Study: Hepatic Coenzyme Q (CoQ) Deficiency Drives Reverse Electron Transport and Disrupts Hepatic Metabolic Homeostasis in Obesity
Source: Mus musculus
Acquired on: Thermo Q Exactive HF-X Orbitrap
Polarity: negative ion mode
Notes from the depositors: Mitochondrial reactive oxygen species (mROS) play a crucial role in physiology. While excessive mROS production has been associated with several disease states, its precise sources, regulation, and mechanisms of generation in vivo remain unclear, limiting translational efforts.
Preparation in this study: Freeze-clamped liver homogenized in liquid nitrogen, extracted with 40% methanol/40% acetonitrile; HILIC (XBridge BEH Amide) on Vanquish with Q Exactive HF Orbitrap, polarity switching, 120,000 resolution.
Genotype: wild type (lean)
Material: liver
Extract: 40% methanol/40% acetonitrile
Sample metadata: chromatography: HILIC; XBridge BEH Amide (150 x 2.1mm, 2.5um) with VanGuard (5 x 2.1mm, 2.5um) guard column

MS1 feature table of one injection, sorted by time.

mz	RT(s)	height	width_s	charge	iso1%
355.498	592	3.9e4	11	-	-
367.010	592	3.4e4	8	-	-
239.970	592	2.9e4	14	-	-
692.033	592	2.1e4	8	-	-
814.001	592	2.0e4	11	-	-
519.157	592	1.9e4	7	-	-
794.018	592	1.8e4	9	-	-
101.061	593	2.1e5	14	-	-
191.020	593	2.0e5	19	1	8
271.888	593	1.7e5	39	-	-
304.061	593	1.5e5	9	-	-
676.052	593	1.4e5	8	1	32
448.004	593	1.3e5	12	1	12
319.044	593	1.1e5	8	1	11
321.993	593	1.1e5	9	-	-
683.051	593	1.0e5	7	2	49
333.528	593	1.0e5	11	-	-
633.127	593	9.1e4	13	1	23
119.035	593	8.7e4	50	-	-
668.065	593	8.5e4	21	-	-
138.965	593	8.0e4	31	-	-
673.560	593	6.5e4	7	1	48
260.071	593	6.4e4	9	-	-
697.043	593	6.3e4	9	-	-
306.067	593	6.2e4	8	-	-
366.990	593	6.0e4	8	-	-
716.024	593	5.9e4	13	1	46
672.560	593	5.9e4	7	-	-
354.499	593	5.9e4	9	-	-
306.076	593	5.7e4	9	-	-
337.522	593	4.9e4	8	-	-
181.917	593	4.2e4	9	-	-
323.991	593	3.9e4	8	-	-
368.989	593	3.8e4	7	-	-
695.543	593	3.7e4	8	1	38
320.985	593	3.3e4	8	-	-
776.046	593	3.2e4	13	-	-
770.034	593	3.1e4	9	-	-
523.990	593	3.0e4	9	-	-
137.908	593	3.0e4	9	-	-
94.975	593	2.8e4	16	-	-
738.005	593	2.6e4	14	-	-
744.029	593	2.6e4	9	-	-
732.038	593	2.5e4	7	-	-
272.089	593	2.5e4	9	-	-
733.038	593	2.3e4	7	2	76
740.003	593	2.2e4	9	-	-
367.998	593	2.2e4	12	-	-
772.029	593	1.9e4	7	-	-
357.508	593	1.8e4	9	-	-
136.967	594	1.8e5	13	-	-
684.050	594	1.2e5	7	2	46
158.909	594	7.7e4	14	-	-
92.977	594	7.0e4	28	-	-
184.986	594	4.9e4	12	-	-
694.543	594	3.8e4	8	-	-
395.501	594	3.7e4	11	1	38
670.560	594	3.2e4	8	-	-
655.109	594	2.6e4	16	-	-
706.032	594	2.3e4	7	2	63
427.019	594	2.2e4	8	-	-
703.024	594	1.9e4	5	-	-
705.033	594	1.9e4	9	-	-
247.007	594	1.9e4	32	-	-
334.026	596	1.4e5	24	-	-
270.856	596	3.3e4	36	-	-
180.943	596	2.8e4	28	-	-
290.099	597	2.8e4	5	-	-
398.509	597	2.4e4	13	-	-
669.561	597	2.3e4	12	-	-
273.886	598	4.2e4	28	-	-
335.025	598	2.9e4	24	-	-
161.884	598	2.4e4	9	-	-
269.889	600	2.1e5	33	1	6
669.060	600	1.4e5	23	1	37
160.908	600	1.2e5	48	-	-
179.919	600	9.6e4	67	-	-
207.830	600	6.3e4	43	-	-
157.872	600	2.5e4	23	-	-
135.929	600	2.2e4	47	-	-
344.020	600	2.1e4	15	-	-
178.973	601	2.0e5	28	-	-
221.801	601	2.0e5	46	-	-
205.833	601	2.0e5	42	-	-
138.860	601	1.8e5	35	-	-
225.796	601	1.1e5	52	-	-
82.030	601	9.8e4	24	-	-
159.887	601	9.2e4	16	-	-
122.985	601	7.6e4	9	-	-
182.059	601	7.5e4	9	-	-
244.059	601	6.9e4	11	-	-
333.530	601	6.6e4	8	-	-
280.036	601	5.3e4	8	-	-
201.855	601	4.5e4	29	1	24
324.083	601	4.2e4	9	-	-
689.048	601	3.9e4	23	1	30
334.528	601	3.5e4	21	-	-
346.065	601	3.1e4	9	-	-
161.885	601	2.8e4	20	-	-
428.068	601	2.4e4	9	-	-
208.075	601	1.9e4	17	-	-
279.233	601	1.8e4	18	-	-
524.092	604	2.2e4	6	-	-
337.000	605	1.7e5	6	-	-
82.030	605	1.0e5	16	-	-
519.052	605	1.0e5	6	-	-
199.001	605	8.9e4	7	-	-
160.962	605	8.8e4	7	-	-
281.004	605	7.8e4	7	-	-
414.977	605	6.8e4	6	-	-
442.089	605	6.6e4	6	-	-
356.999	605	5.7e4	7	-	-
604.070	605	5.3e4	7	-	-
541.034	605	5.1e4	6	-	-
178.816	605	4.9e4	48	-	-
251.839	605	4.6e4	43	-	-
236.948	605	4.5e4	8	-	-
180.924	605	4.1e4	35	-	-
220.983	605	3.9e4	7	-	-
356.991	605	3.5e4	7	-	-
242.965	605	2.7e4	9	-	-
138.980	605	2.4e4	6	-	-
324.968	605	2.2e4	8	-	-
423.029	605	2.2e4	8	-	-
546.074	605	2.1e4	6	-	-
200.955	606	6.8e4	9	-	-
273.891	606	4.9e4	24	-	-
378.982	606	3.6e4	8	-	-
202.946	606	3.0e4	15	-	-
363.008	606	2.0e4	9	-	-
289.116	609	4.9e4	7	-	-
333.531	609	3.7e4	15	-	-
227.794	609	3.0e4	50	-	-
157.916	609	2.1e4	45	-	-
417.322	609	1.8e4	73	-	-
95.980	610	1.0e5	24	-	-
140.987	610	2.7e4	19	-	-
294.942	610	2.7e4	28	-	-
309.088	612	2.8e4	5	-	-
156.943	612	2.2e4	49	-	-
336.062	612	1.9e4	5	-	-
204.971	613	1.6e5	10	-	-
214.798	613	5.9e4	34	-	-
216.924	613	2.9e4	80	-	-
114.921	615	2.0e5	45	-	-
116.900	615	1.7e5	36	-	-
236.759	615	1.5e5	32	-	-
116.899	615	1.1e5	38	-	-
116.918	615	6.6e4	45	-	-
212.800	615	6.0e4	26	-	-
238.757	615	3.3e4	30	-	-
180.935	615	3.2e4	45	-	-
194.877	615	2.5e4	20	-	-
114.920	616	1.4e5	50	-	-
118.897	616	5.1e4	41	-	-
221.031	616	3.1e4	35	-	-
178.984	616	2.8e4	40	-	-
101.061	617	1.8e5	18	-	-
90.971	617	1.3e5	35	-	-
156.944	617	3.4e4	58	-	-
312.898	617	3.0e4	30	-	-
176.817	617	2.9e4	53	-	-
402.995	618	1.8e5	10	1	9
100.986	618	1.2e5	12	-	-
282.958	618	4.5e4	45	-	-
255.881	618	2.6e4	27	-	-
256.809	618	1.9e4	18	-	-
358.944	618	1.8e4	45	-	-
192.879	620	5.5e4	33	-	-
181.917	620	3.4e4	17	-	-
141.048	620	2.4e4	39	-	-
424.977	620	1.8e4	10	-	-
90.971	621	1.2e5	10	-	-
82.030	621	1.0e5	22	-	-
140.987	621	2.1e4	11	-	-
216.796	622	3.2e4	31	-	-
294.765	624	1.9e4	49	-	-
191.020	625	1.6e5	28	1	7
157.873	625	1.8e4	26	-	-
336.776	627	2.5e4	55	-	-
198.991	627	2.3e4	11	-	-
204.971	628	2.1e5	21	-	-
103.957	628	9.9e4	36	-	-
141.047	628	2.3e4	36	-	-
349.054	634	3.2e4	7	-	-
181.917	634	2.7e4	10	-	-
326.074	636	8.8e4	7	2	20
653.155	636	4.9e4	7	1	25
387.118	642	4.5e4	12	-	-
101.061	644	2.0e5	78	-	-
103.957	644	1.2e5	13	-	-
119.035	644	7.5e4	36	-	-
144.976	644	7.1e4	129	-	-
328.984	644	4.8e4	206	-	-
181.917	644	2.7e4	11	-	-
220.945	645	1.9e4	147	-	-
140.987	646	2.4e4	27	-	-
134.047	654	4.2e4	6	-	-
158.910	657	1.1e5	16	-	-
141.048	658	2.4e4	53	-	-
